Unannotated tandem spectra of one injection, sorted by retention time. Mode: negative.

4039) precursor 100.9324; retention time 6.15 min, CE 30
83.9296/1;
100.9324/100

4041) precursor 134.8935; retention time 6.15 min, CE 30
99.9245/2;
124.1505/1;
134.8936/100

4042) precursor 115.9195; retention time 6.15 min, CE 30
89.0131/28;
99.9242/23;
115.9195/100

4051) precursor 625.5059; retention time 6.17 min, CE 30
237.2224/8;
238.2251/5;
263.2377/5;
264.2416/4;
265.2538/7;
266.2565/6;
282.2809/5;
283.2849/4;
284.2676/4;
308.2960/23;
309.2995/25;
324.2919/4;
325.2938/4;
517.5184/5;
533.5129/5;
535.5293/8;
564.5356/6;
565.5400/100

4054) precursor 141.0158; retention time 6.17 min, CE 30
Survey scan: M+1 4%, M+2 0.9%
85.0136/42;
114.0087/53;
116.9584/44;
141.0192/100

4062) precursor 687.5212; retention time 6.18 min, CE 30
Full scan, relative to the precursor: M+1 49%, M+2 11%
293.9051/97;
474.0244/100;
539.0682/91;
631.7866/99

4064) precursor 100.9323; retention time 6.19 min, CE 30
82.8934/1;
83.9296/1;
100.9324/100

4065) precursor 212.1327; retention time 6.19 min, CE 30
92.0493/30;
134.0272/6;
136.0427/25;
141.0004/33;
146.0965/46;
148.1121/100;
156.0116/23

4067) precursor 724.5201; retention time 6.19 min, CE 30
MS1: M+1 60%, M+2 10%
100.9324/35;
115.9195/100;
158.9746/43

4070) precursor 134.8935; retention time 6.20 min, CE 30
74.9999/1;
99.9243/1;
134.8935/100

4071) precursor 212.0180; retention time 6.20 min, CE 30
92.0493/26;
134.0269/6;
136.0426/22;
141.0004/34;
146.0965/46;
148.1121/100;
156.0114/20

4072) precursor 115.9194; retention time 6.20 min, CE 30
80.5694/9;
89.0134/44;
115.9196/100

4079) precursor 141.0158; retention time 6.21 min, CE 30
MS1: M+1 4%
76.7465/42;
120.3673/43;
141.0188/100

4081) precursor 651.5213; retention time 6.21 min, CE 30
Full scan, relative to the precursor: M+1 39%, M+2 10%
130.0970/46;
304.2339/68;
304.2675/55;
388.9577/44;
591.5534/100

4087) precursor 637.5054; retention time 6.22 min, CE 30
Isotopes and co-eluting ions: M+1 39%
234.7531/8;
505.3206/100;
505.8250/7;
611.7102/7

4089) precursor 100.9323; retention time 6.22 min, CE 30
99.9245/64;
100.9323/100

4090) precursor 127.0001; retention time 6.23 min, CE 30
74.2405/100

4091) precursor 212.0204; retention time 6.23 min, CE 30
92.0494/29;
136.0424/19;
141.0004/28;
146.0965/43;
148.1121/100;
156.0116/18

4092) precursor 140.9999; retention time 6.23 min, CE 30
84.7523/100;
134.6387/92

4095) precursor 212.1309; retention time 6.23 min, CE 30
92.0493/32;
136.0426/22;
141.0005/33;
146.0965/49;
148.1122/100;
156.0114/23;
212.1347/6

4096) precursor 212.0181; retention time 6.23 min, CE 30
92.0493/32;
134.0270/7;
136.0427/24;
141.0004/30;
146.0963/48;
148.1121/100;
156.0114/20

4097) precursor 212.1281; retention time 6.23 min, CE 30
92.0493/29;
134.0269/5;
136.0427/23;
141.0002/29;
146.0965/46;
148.1122/100;
156.0113/22

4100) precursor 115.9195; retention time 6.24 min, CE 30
80.9916/6;
89.0132/39;
99.9248/15;
115.9195/100

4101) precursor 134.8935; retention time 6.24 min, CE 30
111.1188/1;
134.8936/100

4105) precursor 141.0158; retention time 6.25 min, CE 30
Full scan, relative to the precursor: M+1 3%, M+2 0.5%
114.0085/53;
133.9727/50;
141.0195/100

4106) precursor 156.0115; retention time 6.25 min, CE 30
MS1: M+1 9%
71.9571/1;
78.9725/2;
92.0493/37;
129.0450/1;
156.0115/100

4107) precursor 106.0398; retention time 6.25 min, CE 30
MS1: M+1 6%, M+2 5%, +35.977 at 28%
86.7094/3;
88.6018/3;
100.7695/3;
106.0399/100

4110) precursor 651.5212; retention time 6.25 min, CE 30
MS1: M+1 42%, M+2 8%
203.1593/12;
223.8503/12;
304.2452/25;
336.3275/16;
591.5509/100

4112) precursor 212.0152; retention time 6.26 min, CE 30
92.0492/26;
136.0425/22;
141.0004/29;
146.0965/41;
148.1122/100;
156.0116/20

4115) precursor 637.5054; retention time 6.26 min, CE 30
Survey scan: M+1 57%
81.0263/15;
133.8636/14;
174.9048/16;
211.2632/15;
219.2703/31;
336.1512/14;
505.3209/100;
591.5536/23

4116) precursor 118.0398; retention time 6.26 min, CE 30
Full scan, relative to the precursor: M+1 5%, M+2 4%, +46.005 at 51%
86.9419/8;
91.0290/34;
100.9244/33;
118.0399/100

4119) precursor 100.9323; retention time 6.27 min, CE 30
78.0169/1;
100.9323/100

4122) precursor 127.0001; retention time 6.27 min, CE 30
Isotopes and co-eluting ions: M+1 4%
100.8326/92;
106.3051/93;
107.3796/100

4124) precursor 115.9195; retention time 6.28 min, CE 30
89.0133/38;
99.9245/23;
115.9195/100

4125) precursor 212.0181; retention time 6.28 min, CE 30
92.0493/27;
134.0271/6;
136.0428/24;
141.0004/27;
146.0966/47;
148.1121/100;
156.0113/22

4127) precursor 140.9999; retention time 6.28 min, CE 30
77.1619/87;
84.1136/100;
85.6464/84

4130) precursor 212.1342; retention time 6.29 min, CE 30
92.0493/29;
136.0426/23;
141.0005/33;
146.0965/52;
148.1121/100;
156.0114/22

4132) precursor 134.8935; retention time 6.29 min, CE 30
134.8935/100

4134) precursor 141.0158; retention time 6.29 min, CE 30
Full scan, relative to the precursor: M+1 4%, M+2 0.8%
97.1283/68;
104.5217/64;
129.7597/80;
141.0193/100

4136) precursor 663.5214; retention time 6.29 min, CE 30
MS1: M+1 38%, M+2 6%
185.8582/49;
304.2509/100;
334.7783/47;
399.4438/50

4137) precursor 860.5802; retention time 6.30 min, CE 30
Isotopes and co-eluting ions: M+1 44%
78.9578/3;
267.2710/2;
287.2740/4;
331.2644/100;
333.2801/4;
446.3031/5;
464.3137/12;
778.5769/51

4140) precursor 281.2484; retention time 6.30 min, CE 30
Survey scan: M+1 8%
211.8047/1;
281.2486/100

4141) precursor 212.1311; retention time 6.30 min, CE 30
92.0493/33;
136.0426/21;
141.0004/28;
146.0964/46;
148.1122/100;
156.0114/21

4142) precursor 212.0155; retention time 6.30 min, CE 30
92.0493/28;
136.0426/23;
141.0004/31;
146.0966/45;
148.1122/100;
156.0115/19

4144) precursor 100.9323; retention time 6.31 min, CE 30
99.9246/74;
100.9324/100

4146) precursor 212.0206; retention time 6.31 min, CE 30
92.0493/29;
134.0270/6;
136.0428/21;
141.0004/34;
146.0965/46;
148.1121/100;
156.0115/17

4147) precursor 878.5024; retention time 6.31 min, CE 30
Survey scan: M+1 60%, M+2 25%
78.9578/30;
99.9246/5;
115.9192/6;
141.9592/20;
151.1105/6;
163.9799/4;
179.8912/19;
196.8940/26;
267.2690/21;
289.1451/4;
331.2643/33;
403.2621/28;
426.8485/5;
530.2345/18;
698.3428/5;
818.4577/30;
860.4827/19;
878.5056/100

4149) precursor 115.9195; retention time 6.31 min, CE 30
89.0130/59;
99.9245/9;
115.9194/100

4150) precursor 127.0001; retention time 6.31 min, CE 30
72.4050/100;
83.7018/98

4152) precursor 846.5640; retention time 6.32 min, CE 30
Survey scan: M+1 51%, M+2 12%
78.9577/9;
140.0109/4;
152.9947/2;
196.0377/2;
281.2488/8;
303.2313/5;
331.2644/100;
363.3275/5;
446.3031/6;
464.3144/11;
778.5771/42

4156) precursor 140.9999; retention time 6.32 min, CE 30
75.6899/100

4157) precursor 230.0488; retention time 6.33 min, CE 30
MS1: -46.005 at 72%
73.3036/61;
99.6686/63;
184.0424/97;
200.5726/81;
220.6807/100

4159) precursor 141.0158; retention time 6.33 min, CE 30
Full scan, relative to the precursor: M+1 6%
105.4258/38;
115.9173/42;
125.5568/50;
141.0196/100

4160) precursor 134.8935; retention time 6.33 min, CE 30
99.9243/1;
134.8936/100

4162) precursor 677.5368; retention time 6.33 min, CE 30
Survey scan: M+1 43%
78.3568/61;
81.8085/67;
133.3958/65;
220.6706/100;
315.2715/75

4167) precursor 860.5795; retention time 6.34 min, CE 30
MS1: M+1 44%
78.9575/4;
196.0372/3;
331.2643/100;
446.3040/4;
464.3155/12;
778.5765/47

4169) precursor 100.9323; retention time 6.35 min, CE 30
94.0804/1;
100.9324/100

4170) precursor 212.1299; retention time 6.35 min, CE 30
92.0492/32;
136.0428/20;
141.0006/29;
146.0965/47;
148.1122/100;
156.0113/21

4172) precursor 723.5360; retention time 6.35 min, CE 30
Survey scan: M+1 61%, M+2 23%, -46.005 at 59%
100.9324/32;
115.9195/100;
158.9746/44

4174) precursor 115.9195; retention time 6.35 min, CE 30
72.6163/7;
89.0135/43;
115.9195/100

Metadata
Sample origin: Homo sapiens
Instrument: Thermo Q Exactive HF hybrid Orbitrap
Method: reversed phase C18, negative mode
Treatment: fatty acid supplementation
Time: 12 days
Material: iPSC-derived cardiomyocytes
Mass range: lowmz
Genotype: HADHA mutant
Dataset: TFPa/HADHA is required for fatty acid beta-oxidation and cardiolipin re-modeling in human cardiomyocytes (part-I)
